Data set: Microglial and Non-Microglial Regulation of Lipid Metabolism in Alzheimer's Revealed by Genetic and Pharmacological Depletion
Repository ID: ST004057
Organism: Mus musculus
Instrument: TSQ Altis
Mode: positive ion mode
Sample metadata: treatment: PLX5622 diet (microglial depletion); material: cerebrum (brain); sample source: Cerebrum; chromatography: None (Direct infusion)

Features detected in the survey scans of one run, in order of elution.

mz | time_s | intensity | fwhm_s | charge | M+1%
826.5 | 79 | 3.7e5 | 30 | - | -
712.2 | 79 | 2.9e5 | 8 | - | -
909.9 | 79 | 2.4e5 | 11 | - | -
651.8 | 79 | 2.4e5 | 6 | - | -
603.7 | 79 | 2.1e5 | 12 | - | -
963.9 | 79 | 1.9e5 | 4 | - | -
605.9 | 79 | 1.8e5 | 12 | - | -
859.3 | 79 | 2.4e5 | 8 | - | -
906.0 | 79 | 2.3e5 | 10 | - | -
887.3 | 79 | 2.1e5 | 8 | - | -
892.9 | 79 | 2.1e5 | 18 | - | -
958.3 | 79 | 1.9e5 | 6 | - | -
830.6 | 80 | 5.0e5 | 38 | - | -
913.7 | 80 | 4.4e5 | 10 | - | -
721.0 | 80 | 3.1e5 | 11 | - | -
662.5 | 80 | 2.7e5 | 18 | - | -
894.5 | 80 | 2.7e5 | 7 | - | -
689.7 | 80 | 2.5e5 | 18 | - | -
939.1 | 80 | 2.2e5 | 7 | - | -
993.1 | 80 | 2.2e5 | 14 | - | -
989.1 | 80 | 2.1e5 | 12 | - | -
978.2 | 80 | 1.9e5 | 9 | - | -
858.7 | 81 | 3.1e5 | 30 | - | -
956.4 | 81 | 2.4e5 | 26 | - | -
964.6 | 81 | 2.0e5 | 12 | - | -
610.1 | 81 | 1.8e5 | 13 | - | -
660.0 | 81 | 1.6e5 | 8 | - | -
995.1 | 81 | 1.6e5 | 5 | - | -
665.4 | 81 | 1.5e5 | 10 | - | -
672.2 | 82 | 2.6e5 | 6 | - | -
895.8 | 82 | 2.6e5 | 33 | - | -
943.7 | 82 | 2.5e5 | 18 | - | -
936.5 | 82 | 2.5e5 | 28 | 1 | 82
647.6 | 82 | 2.4e5 | 14 | - | -
716.2 | 82 | 2.3e5 | 6 | - | -
727.9 | 82 | 2.2e5 | 8 | - | -
903.1 | 82 | 2.1e5 | 6 | - | -
885.1 | 82 | 1.9e5 | 11 | - | -
748.8 | 83 | 8.3e5 | 15 | - | -
897.0 | 83 | 3.3e5 | 21 | - | -
667.6 | 83 | 2.9e5 | 14 | - | -
914.6 | 83 | 2.8e5 | 5 | - | -
729.4 | 83 | 2.7e5 | 33 | - | -
975.9 | 83 | 2.5e5 | 31 | - | -
925.0 | 83 | 2.4e5 | 31 | - | -
945.6 | 83 | 2.4e5 | 11 | - | -
973.6 | 83 | 2.4e5 | 18 | - | -
959.2 | 83 | 2.2e5 | 24 | - | -
926.9 | 83 | 2.2e5 | 11 | - | -
639.3 | 83 | 2.1e5 | 32 | - | -
918.0 | 83 | 2.0e5 | 14 | - | -
971.4 | 83 | 3.0e5 | 21 | - | -
960.1 | 83 | 2.5e5 | 22 | - | -
991.6 | 83 | 2.4e5 | 10 | 1 | 86
969.8 | 83 | 2.4e5 | 19 | - | -
954.0 | 83 | 2.2e5 | 16 | - | -
933.1 | 83 | 2.2e5 | 30 | - | -
910.3 | 83 | 2.2e5 | 13 | - | -
663.1 | 83 | 2.1e5 | 9 | - | -
984.4 | 83 | 2.0e5 | 42 | - | -
602.8 | 83 | 1.5e5 | 13 | - | -
719.1 | 84 | 2.9e5 | 19 | - | -
624.9 | 84 | 2.7e5 | 16 | - | -
920.6 | 84 | 2.6e5 | 22 | - | -
958.6 | 84 | 2.3e5 | 33 | - | -
990.8 | 84 | 2.3e5 | 13 | - | -
932.3 | 84 | 2.2e5 | 18 | - | -
957.2 | 84 | 2.2e5 | 8 | - | -
635.3 | 84 | 2.0e5 | 18 | - | -
777.6 | 85 | 1.0e6 | 32 | - | -
892.6 | 85 | 3.2e5 | 34 | 1 | 86
907.8 | 85 | 2.7e5 | 16 | - | -
631.8 | 85 | 2.5e5 | 9 | - | -
956.8 | 85 | 2.3e5 | 9 | - | -
988.8 | 85 | 2.2e5 | 17 | - | -
996.3 | 85 | 2.2e5 | 51 | - | -
891.0 | 85 | 2.0e5 | 17 | - | -
646.1 | 85 | 1.6e5 | 7 | - | -
942.2 | 86 | 2.8e5 | 22 | - | -
869.0 | 86 | 2.5e5 | 18 | - | -
940.2 | 86 | 2.4e5 | 27 | - | -
955.1 | 86 | 2.0e5 | 10 | - | -
685.2 | 86 | 2.0e5 | 15 | - | -
603.7 | 86 | 1.6e5 | 5 | - | -
749.8 | 87 | 4.0e5 | 13 | - | -
718.1 | 87 | 2.8e5 | 14 | - | -
894.8 | 87 | 2.5e5 | 8 | - | -
904.3 | 87 | 2.5e5 | 21 | - | -
997.2 | 87 | 2.5e5 | 20 | 1 | 89
974.4 | 87 | 2.4e5 | 17 | - | -
925.9 | 87 | 2.3e5 | 8 | - | -
982.1 | 87 | 2.1e5 | 43 | - | -
979.4 | 87 | 2.0e5 | 14 | - | -
644.8 | 87 | 2.0e5 | 9 | - | -
657.2 | 87 | 1.9e5 | 10 | - | -
898.2 | 87 | 3.4e5 | 12 | - | -
712.9 | 87 | 3.3e5 | 5 | - | -
711.8 | 87 | 3.0e5 | 11 | - | -
902.5 | 87 | 2.9e5 | 27 | - | -
908.5 | 87 | 2.6e5 | 34 | - | -
998.2 | 87 | 2.5e5 | 18 | - | -
879.5 | 87 | 2.5e5 | 32 | - | -
983.1 | 87 | 2.3e5 | 6 | - | -
875.9 | 87 | 2.0e5 | 13 | - | -
690.3 | 88 | 3.8e5 | 16 | - | -
961.7 | 88 | 2.5e5 | 40 | - | -
921.3 | 88 | 2.5e5 | 17 | - | -
676.9 | 88 | 2.5e5 | 19 | - | -
877.7 | 88 | 2.2e5 | 7 | - | -
916.5 | 88 | 2.0e5 | 6 | - | -
659.8 | 88 | 2.0e5 | 11 | - | -
901.1 | 88 | 1.9e5 | 10 | - | -
845.1 | 89 | 3.0e5 | 12 | - | -
946.0 | 89 | 2.5e5 | 6 | - | -
883.3 | 89 | 2.4e5 | 6 | - | -
977.7 | 89 | 2.1e5 | 14 | - | -
918.7 | 89 | 2.1e5 | 5 | - | -
911.2 | 89 | 2.0e5 | 22 | - | -
831.4 | 90 | 3.0e5 | 6 | - | -
880.2 | 90 | 2.6e5 | 15 | - | -
947.6 | 90 | 2.3e5 | 33 | - | -
937.6 | 90 | 2.2e5 | 9 | - | -
943.1 | 90 | 2.2e5 | 23 | - | -
635.5 | 90 | 1.9e5 | 21 | - | -
665.8 | 90 | 1.6e5 | 10 | - | -
871.5 | 91 | 3.0e5 | 33 | - | -
857.6 | 91 | 3.0e5 | 37 | - | -
687.7 | 91 | 2.8e5 | 30 | - | -
930.5 | 91 | 2.4e5 | 20 | - | -
989.3 | 91 | 2.4e5 | 9 | 1 | 92
948.6 | 91 | 2.3e5 | 29 | - | -
976.3 | 91 | 2.3e5 | 39 | - | -
651.7 | 91 | 2.3e5 | 3 | - | -
625.7 | 91 | 2.1e5 | 12 | - | -
621.7 | 91 | 2.0e5 | 10 | - | -
872.2 | 91 | 3.1e5 | 16 | - | -
856.2 | 91 | 2.8e5 | 6 | - | -
862.3 | 91 | 2.7e5 | 7 | - | -
945.1 | 91 | 2.7e5 | 19 | - | -
989.6 | 91 | 2.3e5 | 51 | 1 | 94
713.6 | 91 | 2.2e5 | 21 | - | -
628.8 | 91 | 2.2e5 | 19 | - | -
629.8 | 91 | 1.7e5 | 14 | - | -
627.9 | 91 | 1.5e5 | 12 | - | -
913.9 | 92 | 4.6e5 | 18 | - | -
826.8 | 92 | 3.3e5 | 17 | - | -
979.0 | 92 | 2.7e5 | 6 | 1 | 78
957.8 | 92 | 2.3e5 | 11 | 1 | 77
951.7 | 92 | 2.3e5 | 22 | - | -
988.0 | 92 | 2.2e5 | 38 | - | -
636.7 | 92 | 1.9e5 | 7 | - | -
609.3 | 92 | 1.8e5 | 9 | - | -
645.8 | 92 | 1.8e5 | 6 | - | -
671.8 | 92 | 1.8e5 | 6 | - | -
874.0 | 92 | 1.7e5 | 6 | - | -
822.3 | 93 | 5.8e5 | 6 | - | -
978.0 | 93 | 2.4e5 | 11 | - | -
633.9 | 93 | 1.9e5 | 6 | - | -
691.8 | 93 | 1.7e5 | 13 | - | -
663.9 | 93 | 1.3e5 | 6 | - | -
998.8 | 94 | 2.4e5 | 53 | - | -
995.2 | 94 | 2.2e5 | 17 | - | -
926.3 | 94 | 2.0e5 | 27 | - | -
935.2 | 94 | 2.0e5 | 15 | - | -
685.5 | 94 | 1.9e5 | 21 | - | -
658.8 | 94 | 1.9e5 | 20 | - | -
844.6 | 95 | 5.5e5 | 57 | - | -
931.6 | 95 | 2.5e5 | 37 | - | -
908.3 | 95 | 2.1e5 | 9 | - | -
956.3 | 95 | 2.1e5 | 14 | - | -
617.9 | 95 | 1.4e5 | 4 | - | -
941.8 | 95 | 2.8e5 | 25 | - | -
661.1 | 95 | 2.6e5 | 14 | - | -
955.9 | 95 | 2.3e5 | 10 | - | -
714.2 | 95 | 1.4e5 | 7 | - | -
607.9 | 95 | 1.3e5 | 20 | - | -
899.1 | 96 | 2.9e5 | 20 | - | -
721.0 | 96 | 2.4e5 | 6 | - | -
667.1 | 96 | 2.2e5 | 20 | - | -
948.1 | 96 | 1.9e5 | 18 | - | -
906.1 | 97 | 2.4e5 | 12 | - | -
905.1 | 97 | 2.3e5 | 26 | - | -
652.1 | 97 | 2.2e5 | 14 | - | -
937.4 | 97 | 1.9e5 | 22 | - | -
977.3 | 97 | 1.8e5 | 12 | - | -
656.5 | 97 | 1.7e5 | 9 | - | -
857.6 | 98 | 2.6e5 | 25 | - | -
969.2 | 98 | 2.3e5 | 6 | - | -
967.4 | 98 | 2.3e5 | 27 | - | -
891.9 | 98 | 2.0e5 | 11 | - | -
990.8 | 98 | 2.0e5 | 16 | - | -
684.9 | 98 | 1.5e5 | 12 | - | -
657.0 | 99 | 1.9e5 | 7 | - | -
886.2 | 99 | 1.6e5 | 6 | - | -
620.8 | 99 | 1.1e5 | 6 | - | -
601.7 | 99 | 3.1e5 | 8 | - | -
915.5 | 99 | 2.8e5 | 18 | - | -
877.4 | 99 | 2.6e5 | 12 | - | -
676.0 | 99 | 2.3e5 | 6 | - | -
917.9 | 99 | 2.1e5 | 10 | - | -
